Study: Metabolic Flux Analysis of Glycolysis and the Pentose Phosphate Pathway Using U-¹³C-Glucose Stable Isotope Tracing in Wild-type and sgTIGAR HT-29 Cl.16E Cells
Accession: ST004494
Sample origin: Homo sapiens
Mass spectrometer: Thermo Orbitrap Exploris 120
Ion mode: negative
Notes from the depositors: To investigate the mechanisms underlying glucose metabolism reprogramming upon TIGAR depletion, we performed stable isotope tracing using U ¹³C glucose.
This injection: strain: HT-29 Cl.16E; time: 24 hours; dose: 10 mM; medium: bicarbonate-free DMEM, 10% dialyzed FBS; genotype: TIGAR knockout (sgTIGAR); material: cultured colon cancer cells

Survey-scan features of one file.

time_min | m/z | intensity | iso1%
4.29 | 732.0157 | 7.1e5 | -
4.29 | 124.0016 | 6.6e5 | -
4.29 | 158.2599 | 6.4e5 | -
4.29 | 607.0525 | 6.2e5 | -
4.29 | 137.7589 | 5.6e5 | -
4.30 | 518.0276 | 1.8e6 | -
4.30 | 822.0060 | 1.6e6 | -
4.30 | 79.5606 | 1.6e6 | -
4.30 | 904.0088 | 1.5e6 | -
4.30 | 469.0510 | 1.4e6 | -
4.30 | 783.0260 | 7.0e5 | -
4.30 | 272.0187 | 6.7e5 | -
4.30 | 328.9844 | 6.5e5 | -
4.30 | 76.2561 | 6.1e5 | -
4.30 | 551.0101 | 8.6e5 | -
4.30 | 977.0211 | 5.4e5 | -
4.30 | 977.3856 | 3.8e5 | -
4.30 | 436.0247 | 1.8e6 | -
4.30 | 305.0137 | 1.6e6 | -
4.30 | 846.0393 | 9.3e5 | -
4.30 | 610.9880 | 7.0e5 | -
4.30 | 96.7570 | 6.3e5 | -
4.31 | 764.0369 | 1.6e6 | -
4.31 | 354.0215 | 1.5e6 | -
4.31 | 365.0315 | 6.8e5 | -
4.31 | 446.9816 | 5.6e5 | -
4.31 | 345.0154 | 1.3e6 | -
4.31 | 387.0477 | 7.0e5 | -
4.32 | 551.0676 | 5.2e5 | -
4.32 | 987.0137 | 5.0e5 | -
4.32 | 529.0696 | 4.7e5 | -
4.32 | 283.0285 | 6.4e5 | -
4.32 | 528.9847 | 5.3e5 | -
4.32 | 308.0309 | 4.5e5 | -
4.32 | 386.9998 | 4.3e5 | -
4.32 | 879.5461 | 3.5e5 | -
4.33 | 1026.0103 | 1.3e6 | -
4.33 | 891.5263 | 7.0e5 | -
4.33 | 740.0029 | 1.1e6 | -
4.33 | 658.0000 | 9.6e5 | -
4.33 | 650.0127 | 7.2e5 | -
4.34 | 856.0779 | 7.5e5 | -
4.34 | 568.0095 | 4.9e5 | -
4.34 | 895.0181 | 8.5e5 | -
4.34 | 305.0383 | 5.0e5 | -
4.34 | 249.1195 | 4.7e5 | -
4.35 | 485.0032 | 1.3e6 | -
4.35 | 944.5083 | 1.1e6 | -
4.35 | 591.0246 | 9.3e5 | -
4.35 | 447.0348 | 8.2e5 | -
4.35 | 937.0016 | 3.4e5 | -
4.35 | 307.9976 | 5.8e5 | -
4.35 | 636.0097 | 5.0e5 | -
4.35 | 209.0044 | 4.7e5 | -
4.35 | 607.0584 | 4.5e5 | -
4.35 | 783.0255 | 4.0e5 | -
4.36 | 427.0187 | 1.1e6 | -
4.36 | 74.0247 | 9.8e5 | -
4.36 | 99.0063 | 5.3e5 | -
4.36 | 364.9787 | 4.5e5 | -
4.36 | 528.9848 | 4.4e5 | -
4.36 | 308.0308 | 4.2e5 | -
4.36 | 114.0561 | 4.1e5 | -
4.36 | 718.0128 | 3.7e5 | -
4.36 | 551.0600 | 7.6e5 | -
4.37 | 492.9903 | 1.6e6 | -
4.37 | 944.0070 | 1.1e6 | -
4.37 | 949.0208 | 2.3e5 | -
4.37 | 82.0035 | 2.1e5 | -
4.37 | 509.0215 | 1.8e6 | -
4.37 | 862.0041 | 9.3e5 | -
4.37 | 823.0075 | 4.6e5 | -
4.38 | 410.9872 | 1.5e6 | -
4.38 | 423.1119 | 1.4e6 | -
4.38 | 483.1330 | 3.2e5 | -
4.38 | 775.0784 | 2.7e5 | -
4.38 | 673.0282 | 2.1e5 | -
4.38 | 985.5097 | 5.5e5 | -
4.38 | 472.0037 | 4.7e5 | -
4.39 | 780.0008 | 6.3e5 | 62
4.39 | 134.0472 | 3.6e5 | -
4.39 | 956.4886 | 3.5e5 | -
4.39 | 792.4831 | 3.2e5 | -
4.39 | 305.0789 | 3.0e5 | -
4.39 | 1015.0324 | 2.4e5 | -
4.39 | 903.5071 | 6.6e5 | -
4.39 | 996.9885 | 5.6e5 | -
4.39 | 821.5041 | 4.7e5 | -
4.39 | 862.5055 | 3.6e5 | -
4.39 | 1037.9902 | 3.1e5 | 94
4.39 | 997.4897 | 2.6e5 | -
4.39 | 914.9863 | 6.7e5 | -
4.39 | 263.0125 | 4.9e5 | -
4.39 | 505.1149 | 2.6e5 | -
4.40 | 143.9914 | 1.1e6 | -
4.40 | 926.9667 | 7.1e5 | -
4.40 | 915.4875 | 3.7e5 | -
4.40 | 874.4862 | 3.5e5 | -
4.40 | 120.0316 | 2.8e5 | -
4.40 | 247.0451 | 2.7e5 | -
4.40 | 739.5012 | 2.6e5 | -
4.40 | 1000.9825 | 2.3e5 | -
4.40 | 306.0205 | 2.0e5 | -
4.40 | 832.9833 | 6.5e5 | 73
4.40 | 1008.9691 | 6.5e5 | -
4.40 | 945.0095 | 2.5e5 | -
4.40 | 692.9911 | 1.9e5 | -
4.41 | 130.0874 | 6.4e5 | -
4.41 | 750.9801 | 5.5e5 | 28
4.41 | 955.9876 | 5.1e5 | -
4.41 | 410.0479 | 3.5e5 | -
4.41 | 469.0507 | 3.4e5 | -
4.41 | 697.9970 | 2.2e5 | -
4.41 | 751.4814 | 2.1e5 | 75
4.41 | 857.0822 | 2.0e5 | -
4.41 | 968.4692 | 2.3e5 | -
4.41 | 181.0094 | 1.9e5 | -
4.42 | 164.0387 | 1.5e6 | -
4.42 | 873.9849 | 8.2e5 | -
4.42 | 492.0509 | 6.2e5 | -
4.42 | 733.0127 | 2.3e5 | -
4.42 | 902.0660 | 2.1e5 | -
4.42 | 223.0274 | 4.9e5 | -
4.42 | 305.0140 | 3.6e5 | -
4.42 | 918.9796 | 3.4e5 | -
4.43 | 246.0417 | 1.6e6 | -
4.43 | 403.0000 | 7.6e5 | -
4.43 | 791.9818 | 6.5e5 | -
4.43 | 656.0569 | 5.1e5 | -
4.43 | 840.9702 | 2.2e5 | -
4.43 | 992.9957 | 2.1e5 | -
4.43 | 574.0539 | 5.2e5 | -
4.43 | 820.0630 | 3.6e5 | -
4.43 | 885.9656 | 2.9e5 | 80
4.43 | 387.0131 | 2.4e5 | -
4.43 | 651.0091 | 2.3e5 | -
4.44 | 938.9472 | 2.4e5 | 69
4.44 | 738.0601 | 4.1e5 | -
4.44 | 112.9225 | 2.0e5 | -
4.44 | 201.0255 | 1.2e6 | -
4.44 | 390.0006 | 7.4e5 | -
4.44 | 225.9945 | 5.9e5 | -
4.44 | 754.9735 | 4.5e5 | -
4.44 | 1020.9497 | 2.2e5 | -
4.45 | 143.9914 | 1.5e6 | -
4.45 | 112.0517 | 5.8e5 | -
4.45 | 844.9637 | 4.7e5 | -
4.45 | 836.9763 | 3.8e5 | -
4.45 | 803.9622 | 3.0e5 | -
4.45 | 709.9785 | 3.0e5 | -
4.45 | 860.9948 | 2.5e5 | -
4.45 | 979.9485 | 2.5e5 | -
4.45 | 328.0449 | 2.1e5 | -
4.45 | 141.0133 | 5.9e5 | -
4.45 | 116.0717 | 3.7e5 | -
4.45 | 967.9683 | 3.2e5 | -
4.46 | 778.9921 | 3.1e5 | -
4.46 | 897.9461 | 2.2e5 | -
4.46 | 92.0345 | 5.7e5 | -
4.46 | 249.0163 | 4.9e5 | -
4.47 | 217.0030 | 5.8e5 | -
4.47 | 672.9704 | 4.2e5 | -
4.47 | 235.9736 | 2.1e5 | -
4.48 | 146.9659 | 6.1e5 | -
4.48 | 762.9609 | 3.0e5 | -
4.48 | 590.9676 | 2.3e5 | -
4.48 | 249.0688 | 2.2e5 | -
4.48 | 170.0572 | 6.4e5 | -
4.48 | 459.1943 | 4.4e5 | -
4.48 | 118.0412 | 3.4e5 | -
4.48 | 203.0232 | 2.0e5 | -
4.49 | 74.0247 | 1.7e6 | -
4.49 | 143.9915 | 1.1e6 | -
4.49 | 154.0622 | 9.0e5 | -
4.49 | 195.0509 | 4.9e5 | -
4.49 | 167.0657 | 3.9e5 | -
4.49 | 696.9888 | 2.4e5 | -
4.49 | 614.9860 | 2.2e5 | -
4.50 | 119.0170 | 8.8e5 | -
4.50 | 730.0493 | 2.1e5 | -
4.50 | 836.0135 | 2.0e5 | -
4.51 | 159.0023 | 9.9e5 | -
4.51 | 484.0401 | 6.6e5 | 16
4.51 | 566.0432 | 5.2e5 | 18
4.51 | 648.0462 | 3.8e5 | 29
4.51 | 672.0075 | 3.3e5 | -
4.51 | 754.0104 | 3.0e5 | 20
4.51 | 522.1900 | 2.9e5 | -
4.51 | 320.0339 | 8.9e5 | 10
4.51 | 402.0370 | 8.8e5 | 13
4.51 | 173.0453 | 7.8e5 | -
4.51 | 85.0043 | 5.6e5 | -
4.51 | 404.0437 | 3.0e5 | -
4.51 | 486.0467 | 2.3e5 | -
4.51 | 568.0498 | 2.3e5 | -
4.51 | 663.0571 | 2.2e5 | -
4.52 | 154.9473 | 1.3e6 | -
4.52 | 221.0307 | 1.2e6 | 7
4.52 | 161.0090 | 6.4e5 | -
4.52 | 238.0309 | 5.5e5 | -
